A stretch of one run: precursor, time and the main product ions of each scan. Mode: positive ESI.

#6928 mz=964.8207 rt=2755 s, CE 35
605.5945:19, 655.0723:74, 712.5121:18, 890.4678:53,
919.5206:26, 946.5196:25, 947.7542:100, 955.0564:58

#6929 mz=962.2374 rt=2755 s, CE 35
773.0020:25, 859.5542:98, 867.0506:17, 899.5570:27,
908.0022:8, 925.9371:61, 932.9123:12, 944.0120:100

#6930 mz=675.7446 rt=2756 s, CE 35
394.0026:26, 521.0883:45, 610.9786:29, 619.7862:65,
630.0429:34, 636.8101:62, 639.2331:44, 647.3109:33,
654.8647:48, 657.0375:100

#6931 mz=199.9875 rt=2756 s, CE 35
68.9906:1, 96.9305:5, 100.0469:1, 126.0823:3,
134.9633:1, 155.9029:2, 158.8573:100, 182.0900:14,
191.0661:9

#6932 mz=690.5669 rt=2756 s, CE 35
519.4207:10, 590.2996:6, 594.8188:58, 651.8951:39,
655.1904:44, 672.5210:100, 673.3417:57

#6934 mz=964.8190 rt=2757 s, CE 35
442.3122:100

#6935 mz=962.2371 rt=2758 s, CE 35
527.8025:7, 679.5213:25, 714.5366:17, 896.6107:27,
925.3470:14, 930.9017:100

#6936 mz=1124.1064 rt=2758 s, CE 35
820.5647:97, 862.0728:27, 1085.6503:100

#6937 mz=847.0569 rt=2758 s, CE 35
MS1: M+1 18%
529.4029:96, 803.2452:61, 810.5119:100

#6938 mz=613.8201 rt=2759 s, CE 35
311.8344:24, 356.1003:20, 465.2986:28, 495.5923:56,
501.1553:45, 515.3835:100, 575.0515:18, 578.4669:25,
592.9080:81, 597.0463:20

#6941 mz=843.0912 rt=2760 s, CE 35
369.9035:12, 384.3370:35, 663.8548:48, 664.4586:94,
812.5056:32, 820.5146:42, 822.3561:100, 823.1522:43

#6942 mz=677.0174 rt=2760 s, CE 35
530.5358:13, 579.4169:17, 623.3125:89, 634.5695:100

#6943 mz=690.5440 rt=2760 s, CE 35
317.3197:15, 376.2273:11, 445.2032:8, 511.9306:18,
529.5965:45, 618.0019:11, 631.5864:11, 655.1014:11,
672.0778:100

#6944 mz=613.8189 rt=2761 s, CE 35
343.3195:68, 356.1334:32, 435.1274:39, 451.0389:30,
453.2954:69, 548.0816:100, 566.1556:53, 578.0152:39,
596.5441:37, 608.6102:61

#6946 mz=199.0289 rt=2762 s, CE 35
82.8905:15, 97.0101:22, 99.9130:19, 121.0241:10,
123.0116:22, 141.8925:17, 157.8510:100, 162.9960:15,
169.0626:13, 181.0195:31

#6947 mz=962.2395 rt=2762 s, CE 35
527.7217:46, 625.9576:21, 868.9830:53, 943.8226:100

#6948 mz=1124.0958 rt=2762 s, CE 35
796.1471:35, 1060.1722:100

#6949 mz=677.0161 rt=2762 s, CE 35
600.1498:31, 614.9974:33, 623.8945:13, 637.6689:100,
640.2139:43, 648.2214:30

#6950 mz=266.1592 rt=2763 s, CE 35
180.9549:16, 196.2486:21, 222.1607:17, 224.9335:28,
229.0435:6, 237.2916:10, 248.0147:91, 249.1882:100,
251.0532:34

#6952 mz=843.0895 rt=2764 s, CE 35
338.7914:36, 640.7220:23, 735.9287:23, 765.2289:53,
807.0361:42, 811.3062:21, 818.5993:100, 823.8120:76,
824.7391:79, 825.7873:51

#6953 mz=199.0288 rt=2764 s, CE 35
82.9375:33, 97.0386:20, 99.9032:14, 110.9868:47,
114.0154:15, 121.0249:27, 157.8019:100, 163.0140:18,
170.9734:15, 181.1025:93

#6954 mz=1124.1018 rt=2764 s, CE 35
374.8223:18, 891.3781:51, 971.9830:43, 976.4767:24,
990.1960:55, 991.1472:18, 1105.9695:100

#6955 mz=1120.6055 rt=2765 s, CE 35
547.8058:22, 969.8484:100

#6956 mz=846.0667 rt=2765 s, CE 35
470.8095:53, 479.4232:76, 631.6505:100, 676.7104:32,
791.0643:26, 794.0871:32, 802.3893:11, 828.3753:40,
840.1971:21

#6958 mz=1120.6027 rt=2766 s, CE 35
778.1846:96, 817.4176:100, 858.0193:43, 977.8494:34,
990.2288:57, 1015.5562:8, 1084.5505:64, 1111.1469:54

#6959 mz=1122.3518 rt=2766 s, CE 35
765.9025:9, 778.0392:18, 789.9116:11, 878.4495:16,
879.2445:8, 889.8661:37, 890.8639:13, 970.2446:10,
990.0460:100, 990.9524:22

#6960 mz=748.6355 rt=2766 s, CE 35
369.9768:8, 588.3893:11, 655.0953:37, 684.0486:7,
702.0991:30, 726.9911:24, 730.0081:29, 731.3897:24,
735.6492:100, 740.0397:5

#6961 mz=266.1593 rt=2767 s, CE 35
218.1963:11, 224.7625:12, 230.0248:25, 233.2599:18,
234.0836:16, 235.2085:17, 242.9706:20, 248.2779:100,
249.2316:74, 251.0502:27

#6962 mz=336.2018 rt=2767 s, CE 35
169.0168:24, 172.8416:22, 211.1579:34, 273.2621:28,
286.7650:23, 291.2441:61, 318.0106:68, 319.1444:100,
327.0085:49, 327.7065:26

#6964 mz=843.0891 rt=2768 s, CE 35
374.3561:8, 402.4250:18, 509.6857:25, 587.0566:16,
595.1762:28, 605.7622:18, 647.9308:10, 824.5796:7,
829.0577:15, 831.5987:100

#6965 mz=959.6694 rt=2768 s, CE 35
824.3419:16, 925.0309:92, 946.6049:100, 947.4066:5

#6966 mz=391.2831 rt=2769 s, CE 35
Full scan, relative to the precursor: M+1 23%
148.9600:37, 149.9756:24, 167.1276:23, 261.8346:13,
279.0234:35, 280.0447:100, 329.2748:21, 346.6720:20,
374.1143:44, 383.4073:14

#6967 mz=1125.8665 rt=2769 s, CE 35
529.4640:6, 892.2643:6, 900.1583:6, 943.3422:36,
971.1447:9, 1049.4550:92, 1085.4434:4, 1099.0718:100,
1107.9419:47

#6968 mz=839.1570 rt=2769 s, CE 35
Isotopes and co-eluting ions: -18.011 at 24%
530.2170:17, 742.1257:9, 751.0036:26, 771.5204:6,
774.8421:17, 809.8234:52, 812.0820:58, 825.0572:100,
826.3268:49

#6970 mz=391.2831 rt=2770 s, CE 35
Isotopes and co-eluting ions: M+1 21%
148.8856:100, 149.9603:58, 166.9126:46, 201.8986:24,
261.2647:34, 278.8745:28, 279.9706:66, 329.1406:33,
356.9922:35, 374.0163:37

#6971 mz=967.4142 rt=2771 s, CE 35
559.9524:20, 854.8141:8, 890.6334:11, 930.9158:28,
939.8125:66, 940.4619:21, 949.0152:100, 950.3327:23

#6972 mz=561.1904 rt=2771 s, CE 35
446.2886:54, 479.9489:33, 501.8621:36, 506.8594:27,
515.5010:56, 524.8382:32, 530.5767:45, 543.1531:83,
549.2414:81, 551.7861:100

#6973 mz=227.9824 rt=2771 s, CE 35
149.1061:2, 159.0540:1, 164.0232:2, 183.8104:2,
186.8169:100, 197.8568:1, 200.0324:3, 209.1605:3,
210.0627:13, 211.0603:4

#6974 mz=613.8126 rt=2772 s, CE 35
201.2482:41, 424.4556:41, 498.2159:27, 538.9700:60,
555.1862:46, 559.7351:58, 572.3962:60, 577.2268:37,
578.4051:38, 595.2513:100

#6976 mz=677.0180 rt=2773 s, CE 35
555.6465:18, 584.0124:39, 631.0773:39, 633.8228:48,
639.1467:19, 645.5507:39, 649.3862:20, 658.1722:100,
659.3334:19

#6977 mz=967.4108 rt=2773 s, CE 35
888.6766:15, 921.0486:51, 933.9797:100, 937.8682:59

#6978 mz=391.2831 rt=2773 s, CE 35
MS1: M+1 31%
148.8569:22, 149.9706:59, 166.9829:79, 279.1096:53,
279.9609:100, 294.7578:19, 313.2467:22, 321.0861:61,
328.9109:53, 374.9226:55

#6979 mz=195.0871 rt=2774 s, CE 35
88.8789:5, 131.0275:2, 133.0949:7, 137.1202:4,
137.9547:100, 139.1312:5, 150.9473:4, 152.9801:3,
153.9341:7, 177.0498:22

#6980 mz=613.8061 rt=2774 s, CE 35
205.8583:28, 367.3028:46, 470.4672:41, 535.7737:71,
562.4022:100, 594.9227:55

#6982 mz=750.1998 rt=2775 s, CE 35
639.3737:100, 678.1560:9, 680.6629:44, 712.0988:11,
747.9142:4

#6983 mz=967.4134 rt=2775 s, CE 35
558.4532:30, 600.7089:41, 612.4834:50, 759.8621:25,
852.7212:40, 923.5493:17, 930.7576:100, 940.3279:23,
946.0139:36

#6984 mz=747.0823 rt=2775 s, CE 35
382.9886:94, 498.2072:91, 607.2695:99, 648.3586:65,
658.4647:62, 682.6184:29, 711.2022:100, 715.0232:53,
728.9097:35, 745.0416:16

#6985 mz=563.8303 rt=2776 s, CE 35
200.0060:36, 321.2828:58, 492.2184:53, 499.3928:29,
522.5097:86, 540.6069:100, 541.7289:37, 545.1661:46,
546.1328:73, 554.4608:28

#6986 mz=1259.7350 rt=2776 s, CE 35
695.4362:23, 922.6409:21, 1202.7858:16, 1246.3167:100

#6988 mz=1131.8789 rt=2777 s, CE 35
377.9478:92, 1113.7615:100

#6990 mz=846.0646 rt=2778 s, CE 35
744.2287:100, 752.4083:24, 795.4249:9, 804.1356:38

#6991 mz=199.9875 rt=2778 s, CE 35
83.0096:6, 97.9394:10, 122.0116:2, 123.0184:2,
125.1515:6, 142.1454:4, 154.1676:2, 158.8798:100,
182.0205:10, 183.0488:3

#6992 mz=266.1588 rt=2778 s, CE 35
158.9948:3, 162.8593:4, 196.2270:11, 197.0352:6,
202.8986:7, 218.1743:4, 224.9630:37, 248.2395:100,
249.1465:61, 256.8506:24

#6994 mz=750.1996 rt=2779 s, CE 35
394.3977:57, 510.5486:27, 712.3510:100, 718.7169:33,
720.1596:26, 731.5983:52

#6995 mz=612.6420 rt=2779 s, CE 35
385.2413:86, 431.8889:38, 485.2736:60, 504.3318:55,
549.0478:81, 552.8201:44, 591.0576:100, 594.8806:48,
603.5710:68, 604.5085:60

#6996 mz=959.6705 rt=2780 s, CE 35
530.0222:31, 708.9263:98, 803.7957:91, 863.1540:100,
918.4309:78

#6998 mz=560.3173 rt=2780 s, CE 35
394.3980:92, 541.6937:100

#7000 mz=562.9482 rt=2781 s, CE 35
219.1075:20, 303.3242:34, 343.2821:17, 419.1758:100,
515.9063:31, 521.6457:40, 545.0159:63, 551.2263:21,
553.7471:71

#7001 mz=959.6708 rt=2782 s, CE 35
801.0637:100, 904.9589:55

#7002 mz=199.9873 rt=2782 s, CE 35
82.9971:4, 84.0763:3, 106.9696:2, 111.0008:3,
121.9159:2, 139.0224:2, 153.9811:3, 158.8582:100,
182.0618:8, 183.9701:2

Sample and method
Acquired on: LTQ-FT (Thermo Fisher Scientific)
Sample: blank or medium control
Project: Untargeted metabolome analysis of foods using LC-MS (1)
